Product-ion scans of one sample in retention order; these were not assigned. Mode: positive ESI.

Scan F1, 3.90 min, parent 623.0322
623.031  100 / 558.017  25 / 540.006  64 / 477.989  37 / 475.994  31 / 455.986  23 / 415.973  19 / 413.976  25 / 393.971  36 / 351.961  21 / 331.954  23 / 289.944  16

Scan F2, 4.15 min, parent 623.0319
623.031  100 / 558.017  34 / 540.007  73 / 477.989  49 / 475.992  35 / 455.986  29 / 413.975  22 / 393.972  38 / 331.954  28 / 289.943  21 / 287.948  16 / 125.991  15

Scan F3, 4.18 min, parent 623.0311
623.031  100 / 558.020  31 / 540.007  85 / 477.990  43 / 475.995  35 / 455.987  31 / 415.972  18 / 413.979  18 / 393.971  38 / 351.960  26 / 331.954  21 / 289.944  16 / 269.938  19

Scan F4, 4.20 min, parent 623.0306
623.031  90 / 558.018  35 / 540.007  100 / 477.991  51 / 475.994  51 / 455.987  40 / 415.974  30 / 413.980  30 / 393.970  61 / 351.961  23 / 331.956  45 / 291.939  20 / 289.943  38 / 125.992  24

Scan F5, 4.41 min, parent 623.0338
623.032  100 / 558.017  24 / 540.007  78 / 477.989  28 / 475.996  26 / 455.990  28 / 415.971  17 / 413.975  22 / 393.972  35 / 351.958  17 / 331.955  21 / 289.942  23

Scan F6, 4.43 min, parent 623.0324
623.033  100 / 558.017  24 / 540.006  72 / 477.992  43 / 475.995  35 / 455.988  21 / 415.972  19 / 413.976  20 / 393.972  45 / 351.960  21 / 331.954  30 / 289.945  19 / 125.992  17

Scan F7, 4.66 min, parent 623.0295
623.031  100 / 558.016  27 / 540.008  68 / 477.990  35 / 475.993  29 / 455.988  23 / 415.973  21 / 413.976  30 / 393.971  35 / 331.953  23

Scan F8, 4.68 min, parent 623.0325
623.031  100 / 558.018  26 / 540.007  74 / 477.990  33 / 475.993  34 / 455.986  20 / 415.973  22 / 413.977  25 / 393.971  35 / 351.960  17 / 331.953  20 / 289.943  19

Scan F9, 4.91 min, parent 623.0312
623.032  100 / 558.016  29 / 540.009  88 / 477.991  36 / 475.994  28 / 455.987  25 / 413.976  26 / 393.971  46 / 351.962  23 / 331.954  25 / 289.944  21 / 125.992  16

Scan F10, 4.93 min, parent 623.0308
623.030  100 / 558.018  27 / 540.005  74 / 477.988  41 / 475.992  37 / 455.986  26 / 415.971  16 / 413.979  21 / 393.973  40

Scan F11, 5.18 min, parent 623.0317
623.031  100 / 558.013  19 / 540.007  80 / 477.990  45 / 475.994  26 / 455.986  27 / 415.972  23 / 413.978  19 / 393.971  26 / 331.954  22 / 289.944  16 / 125.992  15

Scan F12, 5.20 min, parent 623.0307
623.031  100 / 540.007  73 / 477.989  45 / 455.992  33 / 415.976  23 / 413.977  24 / 393.973  27 / 331.954  24

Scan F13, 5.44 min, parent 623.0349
623.032  100 / 558.015  36 / 540.005  70 / 477.990  38 / 475.995  26 / 455.989  29 / 413.978  27 / 393.969  36 / 331.954  28

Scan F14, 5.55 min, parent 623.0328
623.031  100 / 540.005  83 / 477.991  43 / 475.993  38 / 455.989  29 / 413.977  21 / 393.971  37 / 331.954  22

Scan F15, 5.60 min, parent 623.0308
623.032  100 / 558.017  23 / 540.006  82 / 477.990  40 / 475.993  29 / 455.987  30 / 415.973  22 / 413.977  25 / 393.971  38 / 331.954  30 / 289.943  24

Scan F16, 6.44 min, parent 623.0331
623.030  100 / 558.017  28 / 540.005  78 / 477.991  40 / 475.994  41 / 455.989  31 / 413.976  28 / 393.971  30 / 331.952  28

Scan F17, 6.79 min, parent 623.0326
623.032  100 / 558.014  39 / 540.007  77 / 477.986  41 / 475.994  39 / 393.973  50 / 331.957  30

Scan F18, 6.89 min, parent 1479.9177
1480.251  97 / 1479.917  100 / 1479.584  74 / 1479.251  30

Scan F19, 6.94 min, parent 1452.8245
1452.823  100 / 1447.820  4 / 1447.490  5 / 1447.147  8 / 1446.822  7 / 1446.484  7 / 1446.151  5

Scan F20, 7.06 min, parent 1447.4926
1447.493  100 / 1442.155  6 / 1441.491  8 / 1441.156  6 / 1440.814  6 / 136.076  7 / 120.081  4

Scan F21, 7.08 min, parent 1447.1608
1447.160  100 / 1442.487  5 / 1442.154  5 / 1441.823  8 / 1441.488  6 / 1441.155  5 / 1437.827  4 / 297.108  3 / 249.124  3 / 136.076  5 / 120.081  3

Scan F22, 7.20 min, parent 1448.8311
1448.826  29 / 1447.160  100 / 1446.826  68 / 1446.488  36 / 1442.153  8 / 1441.828  7 / 1441.489  8 / 1440.823  8 / 297.108  4 / 252.134  3 / 136.076  7

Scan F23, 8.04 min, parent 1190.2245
1190.223  100 / 400.214  12 / 399.214  58

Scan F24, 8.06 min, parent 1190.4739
1190.472  100 / 1187.972  11 / 399.215  50 / 86.096  12

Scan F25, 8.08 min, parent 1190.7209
1190.725  100 / 1188.221  10 / 1187.465  12 / 399.215  35 / 86.096  10

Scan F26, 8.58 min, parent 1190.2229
1190.222  100 / 86.096  5

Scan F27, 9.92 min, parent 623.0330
623.030  100 / 558.018  32 / 540.005  77 / 477.987  42 / 475.991  39 / 455.990  25 / 393.969  49 / 331.952  27 / 290.926  22

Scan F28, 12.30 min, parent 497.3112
497.311  7 / 361.274  3 / 313.273  4 / 236.150  8 / 185.076  7 / 184.074  100 / 125.000  8 / 104.108  2 / 95.085  2 / 93.069  2 / 86.097  10 / 79.055  2

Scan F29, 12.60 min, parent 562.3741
562.371  61 / 178.108  8 / 132.102  23 / 105.111  5 / 104.107  100

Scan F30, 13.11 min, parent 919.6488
484.367  4 / 483.363  25 / 482.360  100 / 184.074  4 / 105.111  2 / 104.107  43

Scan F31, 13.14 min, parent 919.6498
484.366  4 / 483.363  25 / 482.360  100 / 184.073  4 / 104.107  43

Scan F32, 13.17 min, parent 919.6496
484.368  4 / 483.364  26 / 482.361  100 / 184.074  4 / 105.111  3 / 104.107  52

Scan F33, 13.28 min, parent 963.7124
963.709  55 / 484.366  4 / 483.363  27 / 482.360  100 / 184.073  8 / 105.110  4 / 104.107  81

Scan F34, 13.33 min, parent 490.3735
490.371  64 / 132.102  16 / 116.107  6 / 105.110  5 / 104.107  100

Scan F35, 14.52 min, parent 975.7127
512.398  4 / 511.395  28 / 510.392  100 / 184.074  3 / 104.107  41

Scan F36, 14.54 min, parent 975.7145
512.399  3 / 511.396  28 / 510.392  100 / 184.074  3 / 105.111  3 / 104.107  44

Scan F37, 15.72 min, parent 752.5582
752.556  54 / 611.539  11 / 392.292  30 / 362.277  11 / 361.273  51 / 307.299  8 / 294.316  10 / 184.073  100 / 168.078  29 / 133.101  8 / 121.101  9 / 119.086  13 / 95.086  14 / 81.070  10

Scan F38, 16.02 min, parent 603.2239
603.221  100 / 529.187  4 / 528.213  7 / 527.208  24 / 500.216  12 / 499.212  30 / 498.204  29 / 497.197  4

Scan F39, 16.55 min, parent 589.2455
589.243  100 / 531.237  5 / 530.227  12 / 529.223  16 / 485.234  10

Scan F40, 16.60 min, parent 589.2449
589.242  100 / 530.230  10 / 529.223  15 / 486.234  4 / 485.234  9

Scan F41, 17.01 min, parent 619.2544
619.252  100 / 588.233  5 / 587.228  13 / 559.234  8 / 527.209  5 / 515.242  8 / 501.228  9 / 500.217  4 / 184.074  11

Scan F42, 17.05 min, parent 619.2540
619.254  100 / 588.232  6 / 587.229  14 / 559.234  8 / 527.206  5 / 515.244  9 / 501.229  10 / 184.074  15

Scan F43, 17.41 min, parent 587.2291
587.226  100 / 543.238  7 / 528.211  3 / 527.206  8 / 512.217  5 / 511.212  13 / 500.220  3 / 499.212  3 / 484.223  9 / 483.217  17 / 482.209  5 / 481.201  4 / 456.231  4 / 455.222  8

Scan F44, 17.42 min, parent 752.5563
752.555  93 / 611.536  18 / 392.292  51 / 362.277  17 / 361.274  89 / 307.299  14 / 294.315  21 / 203.179  16 / 184.073  100 / 168.079  35 / 119.085  16 / 95.086  21 / 93.070  16 / 81.070  18

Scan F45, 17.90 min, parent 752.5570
752.555  91 / 611.537  23 / 392.291  61 / 362.276  21 / 361.273  100 / 294.314  20 / 203.178  17 / 184.073  59 / 168.078  22 / 121.101  17 / 119.085  19 / 95.086  21 / 93.070  18 / 81.070  17

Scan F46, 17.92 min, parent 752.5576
752.554  90 / 611.536  21 / 392.291  56 / 362.277  22 / 361.272  100 / 294.315  17 / 184.073  55 / 168.078  19 / 121.101  17 / 119.085  18 / 95.086  23 / 93.070  17 / 91.054  15 / 81.070  15

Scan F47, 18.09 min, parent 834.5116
834.511  36 / 832.582  6 / 802.485  9 / 649.505  11 / 617.478  10 / 364.212  5 / 341.306  5 / 278.184  14 / 277.180  85 / 249.185  19 / 231.175  8 / 185.077  4 / 184.073  100 / 137.060  20

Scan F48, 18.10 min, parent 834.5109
834.512  46 / 832.587  6 / 803.488  6 / 802.485  11 / 649.504  12 / 617.478  13 / 364.212  6 / 341.305  6 / 278.184  16 / 277.180  95 / 249.185  19 / 231.175  10 / 184.073  100 / 137.060  23

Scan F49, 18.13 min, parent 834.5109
834.510  49 / 802.483  12 / 650.507  6 / 649.501  11 / 618.481  6 / 617.477  13 / 364.214  6 / 341.305  6 / 278.183  19 / 277.180  100 / 249.185  20 / 231.175  13 / 184.073  100 / 137.060  24

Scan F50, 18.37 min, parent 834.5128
834.512  17 / 832.583  6 / 802.480  5 / 649.503  4 / 617.476  4 / 344.352  4 / 278.184  7 / 277.180  39 / 249.185  7 / 231.175  4 / 185.077  5 / 184.073  100 / 137.060  8 / 104.107  3

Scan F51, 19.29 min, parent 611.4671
611.464  100 / 335.258  24 / 333.243  26 / 259.206  19 / 161.133  14 / 145.102  14 / 133.101  13 / 121.102  14 / 109.102  15 / 107.086  16 / 105.069  14 / 95.086  21 / 93.070  17 / 81.071  20

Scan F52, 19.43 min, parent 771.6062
769.591  12 / 768.586  10 / 186.078  3 / 185.077  11 / 184.073  100 / 125.000  4 / 86.097  5

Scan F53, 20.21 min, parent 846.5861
846.584  99 / 184.073  7 / 178.108  5 / 133.105  3 / 132.102  33 / 105.111  4 / 104.107  100 / 86.096  4

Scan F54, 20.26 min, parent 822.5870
822.585  100 / 820.615  3 / 494.347  2 / 185.077  2 / 184.073  36 / 178.108  6 / 133.105  2 / 132.102  28 / 105.111  4 / 104.107  81 / 86.097  4

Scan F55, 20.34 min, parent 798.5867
798.585  31 / 796.619  17 / 185.076  8 / 184.073  100 / 132.102  9 / 125.000  3 / 104.107  29 / 86.097  4

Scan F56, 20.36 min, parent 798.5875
798.585  35 / 796.618  16 / 185.077  8 / 184.073  100 / 132.102  11 / 125.000  3 / 104.107  32 / 86.097  5

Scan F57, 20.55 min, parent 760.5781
760.573  37 / 758.569  8 / 185.077  6 / 184.073  100 / 132.101  8 / 125.001  3 / 104.107  29 / 86.097  5

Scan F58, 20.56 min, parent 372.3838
372.383  100 / 74.060  26

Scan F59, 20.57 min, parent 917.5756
917.574  100 / 886.552  5 / 885.548  6 / 640.285  9 / 639.279  20 / 621.267  6 / 607.252  7 / 580.264  10 / 579.258  17 / 565.242  6 / 552.274  8 / 551.263  5

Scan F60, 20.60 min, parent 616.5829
616.580  100 / 105.070  5

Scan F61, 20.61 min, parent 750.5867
750.584  64 / 748.570  43 / 611.538  4 / 392.292  9 / 361.273  13 / 294.316  3 / 178.107  7 / 133.104  4 / 132.102  30 / 105.111  6 / 104.107  100 / 95.086  3 / 86.097  4

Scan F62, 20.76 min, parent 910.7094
910.709  100 / 178.107  3 / 132.102  16 / 105.111  4 / 104.107  54

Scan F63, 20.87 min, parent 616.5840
616.579  100 / 105.070  5

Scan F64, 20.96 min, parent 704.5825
704.578  100 / 157.050  6 / 144.102  10 / 133.101  6 / 121.101  7 / 109.102  7 / 107.086  6 / 105.070  4 / 95.086  12 / 93.070  8 / 85.029  44 / 81.070  6

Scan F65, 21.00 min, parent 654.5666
654.563  62 / 652.550  19 / 339.253  4 / 207.174  6 / 165.164  5 / 144.101  13 / 144.081  4 / 123.117  4 / 109.101  7 / 95.086  10 / 86.032  4 / 85.029  100 / 83.086  4 / 81.070  4

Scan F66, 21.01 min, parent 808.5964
808.603  59 / 805.618  11 / 523.385  9 / 522.378  22 / 236.150  15 / 185.077  4 / 184.073  100 / 104.107  5

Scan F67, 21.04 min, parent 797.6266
544.363  2 / 472.363  3 / 184.073  18 / 178.107  6 / 132.102  33 / 105.111  3 / 104.107  100 / 86.097  4

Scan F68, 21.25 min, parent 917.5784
917.575  100 / 885.551  5 / 640.285  11 / 639.281  32 / 608.260  6 / 607.253  13 / 580.265  16 / 579.260  33 / 566.247  5 / 565.243  14 / 552.272  13 / 551.266  5 / 521.255  6 / 503.245  8

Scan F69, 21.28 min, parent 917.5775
917.574  100 / 885.549  6 / 640.284  14 / 639.282  34 / 608.257  5 / 607.255  16 / 580.264  18 / 579.260  36 / 566.247  6 / 565.245  16 / 552.272  13 / 551.267  6 / 521.255  7 / 503.245  9

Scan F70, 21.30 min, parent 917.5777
917.575  100 / 885.552  5 / 640.285  9 / 639.281  25 / 608.258  4 / 607.254  10 / 580.264  13 / 579.260  26 / 566.247  4 / 565.244  11 / 552.272  10 / 551.264  5 / 521.254  5 / 503.244  6

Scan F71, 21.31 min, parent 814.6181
814.614  100 / 794.649  11 / 632.595  6 / 276.268  20 / 185.078  5 / 184.073  44 / 146.982  11 / 104.107  6 / 86.097  6

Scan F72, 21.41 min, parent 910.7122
910.709  100 / 178.106  2 / 132.102  25 / 105.110  4 / 104.107  79 / 86.097  2

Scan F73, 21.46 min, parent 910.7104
910.709  100 / 178.106  4 / 132.102  23 / 105.111  3 / 104.107  69 / 86.097  3

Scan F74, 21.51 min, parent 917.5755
917.574  100 / 886.554  4 / 885.549  7 / 640.283  9 / 639.280  23 / 608.258  4 / 607.252  9 / 606.245  3 / 580.264  11 / 579.260  19 / 565.243  9 / 552.271  8 / 521.250  5 / 503.246  3

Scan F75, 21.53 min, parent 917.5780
917.573  100 / 886.553  4 / 885.548  6 / 640.283  8 / 639.280  21 / 607.253  11 / 580.264  12 / 579.258  20 / 566.248  3 / 565.246  9 / 552.270  7 / 551.266  3 / 521.254  4 / 503.244  7

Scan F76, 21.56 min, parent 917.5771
917.574  100 / 886.553  4 / 885.547  7 / 640.283  9 / 639.280  21 / 608.255  4 / 607.253  13 / 606.249  4 / 580.264  13 / 579.258  26 / 566.246  4 / 565.244  11 / 552.271  10 / 503.243  6

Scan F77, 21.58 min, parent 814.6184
814.616  100 / 812.613  9 / 794.643  8 / 276.268  18 / 185.076  6 / 184.073  61 / 146.982  7 / 104.107  5

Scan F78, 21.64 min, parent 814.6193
814.613  100 / 812.612  5 / 811.596  5 / 794.646  6 / 276.269  12 / 184.073  45 / 146.982  7 / 104.108  3 / 86.097  3

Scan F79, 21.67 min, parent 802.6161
802.615  82 / 800.600  62 / 472.362  4 / 178.107  8 / 133.105  3 / 132.102  38 / 105.110  7 / 104.107  100 / 86.097  5

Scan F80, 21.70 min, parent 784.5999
784.600  30 / 520.362  2 / 500.394  5 / 236.149  8 / 185.076  6 / 184.073  100 / 125.000  4 / 86.096  4

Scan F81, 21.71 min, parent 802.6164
802.616  98 / 800.601  48 / 546.378  2 / 472.363  4 / 178.107  8 / 133.105  2 / 132.102  39 / 105.110  7 / 104.107  100 / 86.097  5

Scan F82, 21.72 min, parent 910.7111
910.708  100 / 908.540  2 / 907.536  2 / 630.239  2 / 629.240  2 / 178.107  2 / 132.102  16 / 105.110  2 / 104.107  47 / 86.097  2

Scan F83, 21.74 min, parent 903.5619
903.558  100 / 628.239  14 / 626.267  9 / 625.262  24 / 607.255  6 / 581.277  5 / 565.244  16 / 539.261  8 / 538.256  19 / 537.249  9

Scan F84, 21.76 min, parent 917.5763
917.574  100 / 885.548  6 / 640.284  9 / 639.280  23 / 608.258  6 / 607.253  15 / 606.247  5 / 580.264  14 / 579.259  28 / 565.244  13 / 552.272  14 / 551.265  7 / 521.254  5 / 503.243  8

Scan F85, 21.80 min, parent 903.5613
903.558  100 / 628.237  10 / 626.268  10 / 625.265  23 / 607.252  6 / 566.248  8 / 565.243  16 / 539.259  7 / 538.258  19 / 537.251  9 / 521.253  5 / 503.244  6

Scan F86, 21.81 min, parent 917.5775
917.574  100 / 885.548  6 / 640.283  11 / 639.280  26 / 608.258  6 / 607.254  17 / 580.264  15 / 579.259  31 / 565.243  15 / 553.275  5 / 552.270  15 / 551.264  9 / 521.254  5 / 503.243  7

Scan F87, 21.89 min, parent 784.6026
784.598  24 / 782.572  4 / 500.395  4 / 236.150  5 / 185.077  5 / 184.073  100 / 124.999  3 / 86.097  4

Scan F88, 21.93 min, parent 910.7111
910.708  100 / 908.538  2 / 630.235  1 / 629.245  2 / 178.107  2 / 132.102  18 / 105.110  3 / 104.107  55 / 86.096  2

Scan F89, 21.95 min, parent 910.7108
910.708  100 / 178.107  2 / 133.104  1 / 132.102  13 / 105.110  2 / 104.107  50 / 86.097  1

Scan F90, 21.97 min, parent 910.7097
910.708  100 / 178.108  3 / 132.102  16 / 105.110  3 / 104.107  55 / 86.096  2

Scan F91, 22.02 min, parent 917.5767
917.574  100 / 886.552  5 / 885.548  6 / 640.284  8 / 639.280  21 / 608.258  5 / 607.253  13 / 580.264  10 / 579.259  23 / 565.244  12 / 553.276  5 / 552.271  18 / 551.264  15 / 503.244  6

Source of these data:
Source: Orbicella faveolata
MS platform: impact II
Preparation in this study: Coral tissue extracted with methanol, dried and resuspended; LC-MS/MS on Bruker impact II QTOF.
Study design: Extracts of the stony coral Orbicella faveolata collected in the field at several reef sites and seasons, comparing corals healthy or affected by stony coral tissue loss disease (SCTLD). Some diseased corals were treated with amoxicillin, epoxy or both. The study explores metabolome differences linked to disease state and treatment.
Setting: Sand
Material: coral tissue extract
Health: SCTLD present
Treatment: amoxicillin
Time: Winter
Data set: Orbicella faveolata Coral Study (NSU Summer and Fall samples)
